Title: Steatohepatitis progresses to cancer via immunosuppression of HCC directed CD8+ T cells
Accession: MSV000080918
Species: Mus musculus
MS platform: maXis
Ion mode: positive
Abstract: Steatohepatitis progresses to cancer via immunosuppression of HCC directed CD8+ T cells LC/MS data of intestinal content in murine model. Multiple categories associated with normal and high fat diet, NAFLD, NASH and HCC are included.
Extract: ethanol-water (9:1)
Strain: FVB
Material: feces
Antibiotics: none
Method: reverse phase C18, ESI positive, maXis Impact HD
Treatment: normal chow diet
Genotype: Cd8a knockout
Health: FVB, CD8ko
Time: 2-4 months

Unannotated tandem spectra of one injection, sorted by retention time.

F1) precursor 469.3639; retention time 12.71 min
strong (>30%): 466.538 467.532
medium (5-30%): 90.976 104.992 162.912 191.146 206.002 216.140 217.144 267.115 286.817 409.310 413.812 450.320

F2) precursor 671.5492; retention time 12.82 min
strong (>30%): 671.548
medium (5-30%): 668.514 669.468 669.507
weak (<5%): 101.073 111.120 347.258 369.354 373.237 373.306 389.286 591.476 621.368 669.357

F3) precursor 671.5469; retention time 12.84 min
strong (>30%): 671.550
medium (5-30%): 206.143 668.490 669.411 669.469 669.507 669.613 669.952
weak (<5%): 87.041 285.246 323.194 383.850 429.277 493.560

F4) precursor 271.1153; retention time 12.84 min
strong (>30%): 271.116
medium (5-30%): 123.103 132.982 158.009 251.193

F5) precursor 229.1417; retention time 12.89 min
strong (>30%): 229.142
medium (5-30%): 145.949 160.093 204.978 204.989 211.119

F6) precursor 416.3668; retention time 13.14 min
strong (>30%): 151.075 416.365
medium (5-30%): 144.010 150.066 152.080 175.110 177.090 190.900 191.105 192.116 197.076 286.249 360.298 371.220

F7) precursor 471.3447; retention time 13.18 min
strong (>30%): 471.341
medium (5-30%): 104.992
weak (<5%): 106.997 149.133 162.908 254.050 293.209 411.305 452.341 468.422 468.545 469.329 469.797

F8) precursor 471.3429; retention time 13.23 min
strong (>30%): 471.339
medium (5-30%): 104.994
weak (<5%): 254.103 317.161 379.302 387.255 428.398 429.926 466.772 469.171 469.234 469.356

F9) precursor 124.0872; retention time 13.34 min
strong (>30%): 124.087
medium (5-30%): 123.092
weak (<5%): 123.053 123.965 124.039

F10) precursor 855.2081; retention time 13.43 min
strong (>30%): 855.207
medium (5-30%): 355.070 357.071 371.101 372.114
weak (<5%): 223.061 225.046 299.059 356.071 359.031 363.044 725.510 825.969 851.246

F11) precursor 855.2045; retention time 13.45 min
strong (>30%): 855.207
medium (5-30%): 356.068 357.067 371.104
weak (<5%): 157.122 226.042 297.080 355.070 445.124 447.111 753.027 820.578 851.515 851.642

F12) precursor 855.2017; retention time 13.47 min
strong (>30%): 855.201
medium (5-30%): 355.065 371.105 853.610
weak (<5%): 299.065 300.065 360.037 374.093 430.078 445.105 711.400 816.223 851.288 852.591

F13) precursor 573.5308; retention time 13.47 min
strong (>30%): 573.531
medium (5-30%): 552.535 570.536 571.551
weak (<5%): 230.838 266.281 268.262 284.297 298.311 317.205 341.267 534.469 535.538 555.536

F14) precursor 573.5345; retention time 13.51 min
strong (>30%): 573.533
medium (5-30%): 552.539 570.537 571.551
weak (<5%): 165.090 174.118 204.079 268.845 285.294 333.978 355.268 488.841 537.329 571.460

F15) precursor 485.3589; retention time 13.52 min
strong (>30%): 119.009 485.354
medium (5-30%): 83.087 104.992 137.018 165.102 244.136 265.251 282.888 313.273 430.387 443.036 483.237 483.399

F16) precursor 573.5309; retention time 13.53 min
strong (>30%): 573.533
medium (5-30%): 254.292 266.281 284.278 440.946 552.543 570.535 571.467 571.552
weak (<5%): 165.098 253.183 295.231 313.331 553.561

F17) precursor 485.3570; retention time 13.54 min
strong (>30%): 485.358
medium (5-30%): 80.948 119.010 411.324 430.371
weak (<5%): 104.993 181.062 190.911 227.042 249.936 253.013 419.099 452.375 483.317

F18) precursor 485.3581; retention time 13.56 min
strong (>30%): 485.358
medium (5-30%): 104.992 118.072 119.011 133.094 148.932 372.100 425.074
weak (<5%): 151.074 251.122 429.377 430.378 467.413 483.543

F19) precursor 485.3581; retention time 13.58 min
strong (>30%): 485.354
medium (5-30%): 90.975 104.992 118.996 217.033 232.865 245.093 266.814 274.056 330.245 425.329 436.863 483.246 483.402

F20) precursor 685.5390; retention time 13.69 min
strong (>30%): 685.539
medium (5-30%): 169.083 416.043 446.371 449.266 451.544 485.404 527.288 561.318 583.889 611.475 639.582 666.735 682.483

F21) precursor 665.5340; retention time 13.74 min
strong (>30%): 665.530
medium (5-30%): 662.573 663.441 663.490
weak (<5%): 232.134 266.955 284.818 325.240 326.877 523.486 638.448 647.403 663.320 663.368

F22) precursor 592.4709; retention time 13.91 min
strong (>30%): 576.444 592.471
medium (5-30%): 202.122 548.419 577.445 589.553 590.467
weak (<5%): 93.079 267.129 511.274 532.421 549.411 576.390 578.446

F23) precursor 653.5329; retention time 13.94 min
strong (>30%): 653.533
medium (5-30%): 117.066 346.248 499.318 503.323 514.977 586.517 650.547 651.494 651.568
weak (<5%): 184.934 345.241 353.182 511.836

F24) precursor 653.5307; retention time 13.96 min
strong (>30%): 653.530
medium (5-30%): 186.125 284.862 353.263 489.159 555.546 586.516 589.474 627.930 635.483 651.269 651.496 651.591
weak (<5%): 115.967

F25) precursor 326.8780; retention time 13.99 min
strong (>30%): 90.978 158.965
medium (5-30%): 111.118 190.904 210.094 230.877 237.903 241.045 243.886 246.904 281.899 310.909 325.176 325.271

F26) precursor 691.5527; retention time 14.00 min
strong (>30%): 691.545
medium (5-30%): 688.521 688.585
weak (<5%): 100.084 188.006 279.039 284.824 351.257 353.279 439.711 560.510 626.010 667.117 688.653

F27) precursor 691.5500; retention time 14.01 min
strong (>30%): 691.550
medium (5-30%): 325.217 407.124 467.815 688.564 689.539 689.599
weak (<5%): 216.919 327.261 661.468 671.558 680.779 688.333 688.777

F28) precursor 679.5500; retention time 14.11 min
strong (>30%): 679.547
weak (<5%): 373.449 397.236 420.869 455.318 521.332 541.894 642.524 642.860 676.580 677.479 677.543 677.599 677.699

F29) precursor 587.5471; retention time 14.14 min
strong (>30%): 587.548
medium (5-30%): 188.106 435.363 584.556
weak (<5%): 176.987 262.251 316.072 350.801 395.184 410.208 416.787 418.786 504.762 566.549

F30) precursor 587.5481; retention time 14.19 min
strong (>30%): 587.550
medium (5-30%): 555.692
weak (<5%): 154.103 216.917 244.802 252.883 352.902 353.287 508.806 513.828 517.221 576.441 577.418 585.526

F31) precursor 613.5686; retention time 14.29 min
strong (>30%): 613.562
medium (5-30%): 565.276 611.205 611.484 611.916
weak (<5%): 90.977 106.965 158.964 209.133 216.920 250.146 264.930 343.267 575.447

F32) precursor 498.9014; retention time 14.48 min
strong (>30%): 90.976 158.966 226.953 362.919 430.907
medium (5-30%): 102.126 162.996 184.890 216.080 252.878 320.869 388.841 495.568 496.302

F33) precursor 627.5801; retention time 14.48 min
strong (>30%): 627.579
weak (<5%): 153.103 203.893 226.953 252.872 284.802 352.906 365.160 385.898 420.888 423.087 456.272 579.594 625.314

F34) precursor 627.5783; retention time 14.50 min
strong (>30%): 627.579
medium (5-30%): 90.978
weak (<5%): 158.964 183.891 283.288 324.323 325.989 355.035 420.902 430.908 613.533 624.926 625.187 625.379

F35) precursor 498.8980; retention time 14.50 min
strong (>30%): 90.976 158.968 226.952
medium (5-30%): 163.003 194.028 205.026 222.961 226.912 270.983 284.813 294.944 347.251 362.919 481.267

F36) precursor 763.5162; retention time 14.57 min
strong (>30%): 101.071
medium (5-30%): 693.563 694.574 763.519
weak (<5%): 102.125 226.949

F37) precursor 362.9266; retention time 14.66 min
strong (>30%): 226.952
medium (5-30%): 90.976 140.063 157.134 158.957 179.010 191.155 208.933 214.099 216.924 219.013 250.894 280.843 296.862

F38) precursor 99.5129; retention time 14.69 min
strong (>30%): 88.005 97.011
medium (5-30%): 79.000 96.011
weak (<5%): 89.004

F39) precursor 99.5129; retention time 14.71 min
strong (>30%): 88.005 97.010
medium (5-30%): 87.005 89.006 96.010 98.009

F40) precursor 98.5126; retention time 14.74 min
strong (>30%): 87.005 96.010
medium (5-30%): 77.998 88.006 95.013 97.010
weak (<5%): 86.008

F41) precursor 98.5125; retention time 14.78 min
strong (>30%): 87.004 96.010
medium (5-30%): 78.000 86.007 95.012 97.012
weak (<5%): 90.949

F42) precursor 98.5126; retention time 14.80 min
strong (>30%): 87.005 96.010
medium (5-30%): 78.000 86.007 90.947 95.010 97.009

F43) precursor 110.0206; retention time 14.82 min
strong (>30%): 87.004 96.010
medium (5-30%): 77.999 86.007 95.012 98.014 99.014
weak (<5%): 99.947 105.014

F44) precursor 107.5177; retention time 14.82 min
strong (>30%): 86.006 87.005 88.952 95.012 96.008
medium (5-30%): 77.003 88.932 93.012 93.120 95.043 95.980 97.009 97.953 104.018

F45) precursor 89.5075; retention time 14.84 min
strong (>30%): 87.004
medium (5-30%): 77.999 86.007

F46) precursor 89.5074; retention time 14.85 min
strong (>30%): 87.005
medium (5-30%): 77.999 86.007

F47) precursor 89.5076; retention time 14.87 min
strong (>30%): 87.004
medium (5-30%): 77.999 86.007

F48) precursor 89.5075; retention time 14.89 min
strong (>30%): 87.005
medium (5-30%): 86.006
weak (<5%): 78.000

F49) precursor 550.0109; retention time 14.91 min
strong (>30%): 526.994
medium (5-30%): 133.972 321.929 527.494 527.995 528.492 528.985 537.003 537.501 537.996 538.495 539.028
weak (<5%): 115.963 540.496

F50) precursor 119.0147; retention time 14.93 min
strong (>30%): 90.948 94.942 97.955 119.011

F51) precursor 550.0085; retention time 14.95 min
strong (>30%): 526.993
medium (5-30%): 115.960 133.972 202.958 482.096 525.996 527.492 528.491 531.489 536.999 537.530 537.998 538.495 539.022

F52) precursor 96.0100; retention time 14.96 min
strong (>30%): 86.007 87.004 96.010
medium (5-30%): 77.999 90.951
weak (<5%): 88.005 88.025

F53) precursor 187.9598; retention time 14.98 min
strong (>30%): 118.941 119.976 135.947 145.929 146.963 163.940 181.952
medium (5-30%): 114.970 118.968 121.966 125.959 128.948 136.952 159.971

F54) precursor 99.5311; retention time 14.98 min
strong (>30%): 87.005 96.010
medium (5-30%): 77.999 86.006 88.005 90.948 97.011
weak (<5%): 81.938 95.011 98.004
